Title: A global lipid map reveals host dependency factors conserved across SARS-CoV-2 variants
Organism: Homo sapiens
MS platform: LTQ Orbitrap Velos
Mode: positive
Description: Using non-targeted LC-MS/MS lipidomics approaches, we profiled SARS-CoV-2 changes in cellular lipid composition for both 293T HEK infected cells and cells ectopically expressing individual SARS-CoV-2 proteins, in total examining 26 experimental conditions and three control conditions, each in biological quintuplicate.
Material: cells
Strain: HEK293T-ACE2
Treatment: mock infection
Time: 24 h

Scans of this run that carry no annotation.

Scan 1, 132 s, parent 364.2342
strong (>30%): 346.2329 347.2349 355.7307
medium (5-30%): 115.1078 123.0787 169.0679 173.1055 203.0830 251.2146 290.2044 301.0410 302.1795 303.2072 304.1515 306.3774 307.2716 318.2316 319.1773 320.2740 328.2729 329.2895 345.3289

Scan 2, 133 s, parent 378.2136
strong (>30%): 360.2437
medium (5-30%): 97.1114 115.1547 123.0353 125.1596 142.1335 169.0463 183.1592 262.1233 290.2600 304.2841 315.2901 317.2272 318.1884 334.3416 342.3608 343.3053 355.0341 355.8101 361.2033 369.1057 369.7716

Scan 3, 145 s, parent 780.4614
strong (>30%): 133.0863
medium (5-30%): 99.0443 111.0443 125.0600 129.0550 131.0706 137.0599 155.0707 173.0817 175.0971 177.1127 199.0970
weak (<5%): 95.0496 113.0600 117.0912 151.0971 195.1245 217.1076 243.1234 261.1338 287.1495 331.1766

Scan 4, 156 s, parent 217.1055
strong (>30%): 85.0838 111.0328 127.9962 155.1093 156.1584 199.1384
medium (5-30%): 129.0360 139.1223 156.9836 171.1657 173.1820 175.0876 180.9601 185.1459 188.9988 200.1600
weak (<5%): 81.0627 118.9796 140.1086

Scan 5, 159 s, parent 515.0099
strong (>30%): 186.9962 268.9996
medium (5-30%): 104.9927

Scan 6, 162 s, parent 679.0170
strong (>30%): 515.0118
medium (5-30%): 432.8986 514.3973 596.9219
weak (<5%): 513.0996 595.7451

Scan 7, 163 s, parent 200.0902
strong (>30%): 170.9912 182.1399
medium (5-30%): 71.9789 112.1461 125.9066 138.0016 164.9942

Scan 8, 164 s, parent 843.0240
strong (>30%): 514.8952 678.9858 760.9985
medium (5-30%): 596.9047 678.1180 760.3264
weak (<5%): 432.8973 676.8719 759.1541

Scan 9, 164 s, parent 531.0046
strong (>30%): 186.9963 226.9889 268.9997
medium (5-30%): 104.9927 120.9666 144.9854 202.9704 284.9728
weak (<5%): 199.1337 241.0058 308.9921 367.1528

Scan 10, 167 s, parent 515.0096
strong (>30%): 104.9927 186.9962 268.9996

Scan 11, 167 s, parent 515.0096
strong (>30%): 433.0063
medium (5-30%): 268.9803 350.9359 431.2153 432.3727

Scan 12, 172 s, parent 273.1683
strong (>30%): 212.1638 255.2672
medium (5-30%): 147.1912 185.2000 191.1447 199.1431 200.0850 203.1180 213.1768 215.2209 227.2831 229.2536 231.1460 241.2568 256.1078
weak (<5%): 141.0921 142.0170 155.1848 178.1693 187.1522 202.1678 226.1246

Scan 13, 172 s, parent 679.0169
strong (>30%): 514.8986
medium (5-30%): 596.9616 661.4461
weak (<5%): 432.8846 513.2493 596.0533 619.4222 660.3254 662.4645

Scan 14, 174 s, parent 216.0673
strong (>30%): 111.1330 128.0379 156.1419 198.2304
medium (5-30%): 110.0791 120.0848 124.8952 134.1191 145.0928 154.0370 174.1852 185.1667 199.2230
weak (<5%): 130.1090 155.1373 196.9446

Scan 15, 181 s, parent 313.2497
strong (>30%): 252.1796 268.1910
medium (5-30%): 250.1654 295.2675
weak (<5%): 124.0884 138.1711 267.2345 285.2503

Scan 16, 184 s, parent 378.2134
strong (>30%): 317.2293 342.2704 360.2528 361.2370
medium (5-30%): 111.1019 123.1129 157.0106 183.1461 222.1844 231.2217 246.2313 275.1594 304.3161 315.1549 316.3499 318.1557 320.3286 332.3221 333.1593 336.1852 343.2166 359.0992

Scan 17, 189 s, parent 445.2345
strong (>30%): 427.2310
medium (5-30%): 255.2298 269.1168 271.1264 295.2608 313.2178 329.1116 333.2342 357.2234 381.2465 382.1776 383.2671 385.1843 387.2519 399.1024 400.2726 409.0172 413.0332 417.1958 426.3384 428.2784 429.2037

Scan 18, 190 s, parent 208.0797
strong (>30%): 208.0800
weak (<5%): 166.1598

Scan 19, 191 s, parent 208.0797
strong (>30%): 72.0765
medium (5-30%): 150.1635 151.1408 162.0580 165.1436 180.0373 190.1389 190.9124
weak (<5%): 57.9833 72.8903 109.0812 125.9527 133.8425 145.1883 152.1309 161.0941 189.2318

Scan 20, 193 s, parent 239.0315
strong (>30%): 239.0321
medium (5-30%): 123.0812 133.0868 151.1122 181.0860 193.1238 203.1070 212.9385 221.1183 221.2033

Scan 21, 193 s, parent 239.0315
strong (>30%): 72.0541 88.0815
medium (5-30%): 221.1419
weak (<5%): 123.0985 133.1006 165.1674 179.1444 181.0978 193.0766 197.1369 203.1886 222.1456

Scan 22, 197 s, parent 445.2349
strong (>30%): 382.3161 385.2419 387.2571 427.3210 428.3912 429.0641
medium (5-30%): 212.9901 217.0023 223.1885 255.1793 295.2156 313.3757 333.1681 345.2393 357.2472 384.3712 389.3671 399.4867 400.3804 401.2897 403.2089 426.4139

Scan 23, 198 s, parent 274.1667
strong (>30%): 239.1658 256.1745 257.0899
weak (<5%): 116.1023 120.0356 153.1278 169.0474 172.1651 211.1910 214.0749 215.1625 218.1505 229.1208 232.0196 238.0892 245.2141 246.1825

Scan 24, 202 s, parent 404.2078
strong (>30%): 341.1468 343.3041 386.3749 387.1655
medium (5-30%): 169.0090 203.1798 213.1546 255.3073 272.2508 301.3472 315.1704 323.2074 325.1286 329.1397 330.3720 342.1922 344.3165 346.3336 358.3544 359.2367 360.3169 369.2813

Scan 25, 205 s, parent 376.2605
strong (>30%): 209.0782 293.0912 302.2632 315.1853 358.2653
medium (5-30%): 122.9823 172.1297 173.1470 225.2203 233.2286 234.1863 296.2997 297.2836 313.2244 314.3072 316.0356 318.0147 319.0624 331.1330 340.2898 344.3178 359.2265

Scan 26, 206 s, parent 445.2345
strong (>30%): 217.1139 255.2267 295.2051 345.0758 401.2712 427.3429
medium (5-30%): 155.1856 168.8690 173.0984 181.1207 195.1458 280.2418 284.3572 313.3223 317.3542 339.1183 382.3036 384.2292 385.1150 387.1796 426.2953 428.2801

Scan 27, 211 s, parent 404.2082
strong (>30%): 341.2260 386.3401 387.1512
medium (5-30%): 125.1151 169.0808 216.1776 231.0687 241.1165 245.2207 258.2686 267.1902 271.0657 283.3205 287.1990 301.2020 317.0033 325.2239 343.2792 344.2487 358.3426 359.3846 369.0016

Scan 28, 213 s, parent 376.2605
strong (>30%): 293.1459 302.1055 358.2364
medium (5-30%): 209.2083 292.1943 315.2242 316.1840 331.2867 340.2585
weak (<5%): 157.1510 255.0759 271.2550 273.1925 275.2401 287.2982 297.3604 302.7321 313.2805 330.2531 344.2976 357.2525 359.2374

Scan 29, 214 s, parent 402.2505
strong (>30%): 339.3470 357.0752 384.2817 385.2356
medium (5-30%): 235.1168 255.1705 272.1559 283.1196 312.2039 313.3301 320.1659 321.0469 325.2833 326.2730 327.2892 338.6766 340.4098 341.2693 342.2282 344.3026 367.1920 383.4623

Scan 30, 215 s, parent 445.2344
strong (>30%): 155.0732 172.9868 217.0783 255.1551 317.1921 345.1464 401.1693 427.1933
medium (5-30%): 141.1164 193.0893 211.0773 235.1091 309.1311 327.0764 383.2594
weak (<5%): 110.9897 129.1427 199.1743 273.2544 299.1546 399.3726 409.3364

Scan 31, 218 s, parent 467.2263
strong (>30%): 407.2445 448.3402 449.3494
medium (5-30%): 237.1480 279.1333 281.1350 295.1067 333.2085 337.2853 349.2220 379.2892 393.1600 403.4023 404.4582 405.2850 406.2688 408.4301 409.2129 421.3333 422.2956 431.3505 450.4049

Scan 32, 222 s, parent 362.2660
strong (>30%): 160.0592 258.2095 273.2019 287.2101 299.2646 301.2118
medium (5-30%): 173.0780 230.1799 238.2103 244.2046 259.2207 272.2261 286.1491 300.3302 344.2509
weak (<5%): 144.1560 157.1588 241.2298 255.2964 343.3108 345.1124

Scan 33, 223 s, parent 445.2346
strong (>30%): 111.0446 155.0707 173.0815 217.1078 255.1599 345.1550
medium (5-30%): 101.0594 129.0549 141.0909 211.1322 401.2155
weak (<5%): 102.9696 123.0054 151.8909 245.9933 346.9198 347.2103 389.1513 420.8769

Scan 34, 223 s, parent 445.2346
strong (>30%): 155.1074 217.1232 255.2141 345.2192 401.2578 427.3957
medium (5-30%): 111.0644 141.1377 173.0307 211.0518 229.2774 315.1998 317.2212 327.1307 368.9125 377.3130 382.9723 384.9831 399.3921 409.3036 413.0055 429.2833

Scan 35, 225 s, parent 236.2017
strong (>30%): 104.0923 218.1779
medium (5-30%): 122.0435 159.2072 178.1685 179.1285 180.2165 190.1799 194.1977 208.1867
weak (<5%): 95.1172 109.1249 112.0654 124.1350 125.9180 158.1005 161.2084 162.1655 164.1054 189.1678 192.1957 193.2331

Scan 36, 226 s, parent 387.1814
strong (>30%): 105.0501
medium (5-30%): 119.0017 127.0551 233.0899 263.0117 265.1028 281.0616 369.2204
weak (<5%): 97.0605 102.9953 109.1189 136.9269 203.1164 245.1495

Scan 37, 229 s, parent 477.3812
strong (>30%): 102.0634
medium (5-30%): 376.2355 459.3015
weak (<5%): 403.2141 417.0157 419.1286 460.2433

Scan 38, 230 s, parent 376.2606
strong (>30%): 293.2030 302.1668 358.2355
medium (5-30%): 209.1387 275.1824 292.2581

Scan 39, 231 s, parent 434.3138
strong (>30%): 376.2715 389.1421 416.3333
medium (5-30%): 113.0806 163.0901 239.1613 283.2146 329.2525 335.2159 351.9137 360.2216 371.3770 373.2977 374.1980 375.4306 390.3367 398.4065 399.2758 406.2033 415.4887 417.3414
weak (<5%): 316.1653

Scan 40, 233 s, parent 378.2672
strong (>30%): 293.1851 294.1717 295.1852 303.2206 359.2466 360.2500
medium (5-30%): 209.1494 210.0426 302.2472 304.1954
weak (<5%): 211.1516 276.1388 357.9367

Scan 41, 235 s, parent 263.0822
strong (>30%): 245.2376
medium (5-30%): 121.1039 123.1006 137.1156 151.1385 167.1857 189.1738 193.2248 203.2499 205.1537 219.1321 221.2208 227.2411 235.2138 246.2803
weak (<5%): 105.0855 125.0832 145.1750 149.1065 153.1851 171.1949 197.1481

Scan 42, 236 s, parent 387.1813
strong (>30%): 105.0615 326.2773
medium (5-30%): 119.1102 127.0622 183.1460 233.0175 255.2083 263.0566 265.1107 281.0765 369.3023 370.2347
weak (<5%): 137.0863 195.1219 218.8742 245.1644 269.2190 284.3198 325.3493 327.2574 329.0767 368.1765

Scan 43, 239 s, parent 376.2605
strong (>30%): 293.1349 302.1100 358.2158 376.2632
medium (5-30%): 209.2039 275.2418 292.2157 359.1658
weak (<5%): 141.1019 169.1409 181.1751 229.2130 259.1193 308.1768 313.3161 330.1239 331.2602

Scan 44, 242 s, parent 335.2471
strong (>30%): 238.2176 274.1944
medium (5-30%): 335.2477
weak (<5%): 299.2707

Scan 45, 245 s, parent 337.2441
strong (>30%): 238.2175 276.1913 337.2446
weak (<5%): 240.2240 299.2704

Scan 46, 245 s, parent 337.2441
strong (>30%): 276.1642
medium (5-30%): 238.1587 275.2929 299.2557 319.1756

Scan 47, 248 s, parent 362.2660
strong (>30%): 202.0842 231.1260 299.2729
medium (5-30%): 173.1102 300.2647 301.1681 344.2453
weak (<5%): 160.0899 312.7898 317.1831 343.2283 345.1219

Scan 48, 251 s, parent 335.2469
strong (>30%): 238.2174 274.1942
medium (5-30%): 299.2704 335.2475

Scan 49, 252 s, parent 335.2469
strong (>30%): 274.1928
medium (5-30%): 238.1970 299.2209
weak (<5%): 317.1859

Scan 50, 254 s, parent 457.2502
strong (>30%): 325.2107 396.9161 412.2829 439.2709
medium (5-30%): 123.0240 137.0800 251.0216 253.1008 267.1411 283.1008 309.2160 311.1070 327.2582 369.2617 383.2284 399.2422 401.3886 411.3835 421.3748 425.3364 438.2779 440.3875

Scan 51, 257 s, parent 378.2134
strong (>30%): 319.1195 360.2176
medium (5-30%): 96.8975 99.1108 115.1151 123.0495 183.1130 194.8555 195.9550 236.1227 248.1693 290.1776 304.2413 315.3309 317.2843 318.2399 332.2313 337.1478 342.2704 346.0956 350.3629 361.2771

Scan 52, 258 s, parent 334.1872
strong (>30%): 316.1229
medium (5-30%): 97.0465 98.9922 101.1178 113.0571 115.0166 123.1519 149.0572 151.1728 167.1500 169.0905 171.1580 187.0556 271.1288 274.2003 276.1818 289.1308 290.2820 298.1056 299.2549 306.2665 317.2259

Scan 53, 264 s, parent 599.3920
strong (>30%): 216.0482 298.1819 302.1506 385.2870 416.2192 467.3533
medium (5-30%): 159.0336 184.1567 424.3024 538.3179 581.5780
weak (<5%): 166.1764 202.1194 242.1582 297.3195 311.1440 345.1888 353.2341 499.4056 539.3533 541.1010 580.9430

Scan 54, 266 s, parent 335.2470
strong (>30%): 238.2176 274.1944
medium (5-30%): 299.2705 335.2480

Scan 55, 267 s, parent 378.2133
strong (>30%): 319.1253 360.2405
medium (5-30%): 97.1278 99.0890 115.1417 123.1182 138.9774 169.1179 183.1550 195.1206 222.2266 248.1611 266.2945 274.1943 315.1135 318.2685 320.1306 332.2476 333.2539 337.0186 342.2640 361.2897

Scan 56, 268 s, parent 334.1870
strong (>30%): 289.1558 316.2334
medium (5-30%): 101.1008 109.1121 111.0522 113.1230 123.0403 125.0652 149.0901 167.1604 169.1785 171.0426 204.1283 257.1780 260.2388 271.1382 274.1560 288.2103 298.3219 299.2019 306.2105 317.1438

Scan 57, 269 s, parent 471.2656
strong (>30%): 371.2221 453.3441 454.3336
medium (5-30%): 123.1422 302.2533 309.2341 323.2061 331.0227 339.3472 365.3219 370.2570 383.3288 397.2463 410.3517 411.1975 412.4911 413.3000 424.3126 425.4236 435.3829 443.2143 452.3173

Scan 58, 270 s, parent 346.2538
strong (>30%): 284.2537 285.2466 305.0318 328.3052
medium (5-30%): 118.0999 119.0749 157.1099 200.1257 214.1180 243.1916 264.1932 283.1881 301.1310 311.2769 327.3112 329.1710
weak (<5%): 123.0849 183.1681 254.1125 286.1255 310.2496 322.9680

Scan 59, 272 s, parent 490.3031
strong (>30%): 471.4774 472.3899 473.2910
medium (5-30%): 123.1639 137.0596 141.0776 199.1442 360.2971 401.4279 402.3030 416.3193 427.2477 428.4104 429.3775 430.4029 431.5237 432.3738 445.3405 446.5226 454.3682 455.4671 458.3495

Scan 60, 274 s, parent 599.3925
strong (>30%): 184.1298 216.0505 298.1881 385.2622 467.3178 499.2658
medium (5-30%): 302.1614 416.2549 459.3044 581.5075
weak (<5%): 159.0652 166.0924 202.1181 242.1701 297.2484 367.3350 525.2197 539.3608 541.3137 543.2324 564.2599 582.3657

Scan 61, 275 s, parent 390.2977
strong (>30%): 300.2524 315.2740 327.2778 329.2506
medium (5-30%): 144.0931 157.0843 160.0853 240.2385 266.2694 283.2725 286.2561 372.2676
weak (<5%): 173.1677 243.2864 257.1654 269.2329 271.2058 285.3375 299.1276 301.2035 314.3818

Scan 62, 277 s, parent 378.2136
strong (>30%): 319.1576 337.1363 360.2729
medium (5-30%): 97.0931 99.1207 115.0932 123.0610 155.0566 183.1780 219.0201 279.2249 314.3593 315.1454 317.2540 318.2655 320.2198 332.3128 333.2497 336.3643 342.1682 343.1834 361.1140

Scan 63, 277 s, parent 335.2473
strong (>30%): 274.1945
medium (5-30%): 238.2175 299.2706 335.2485
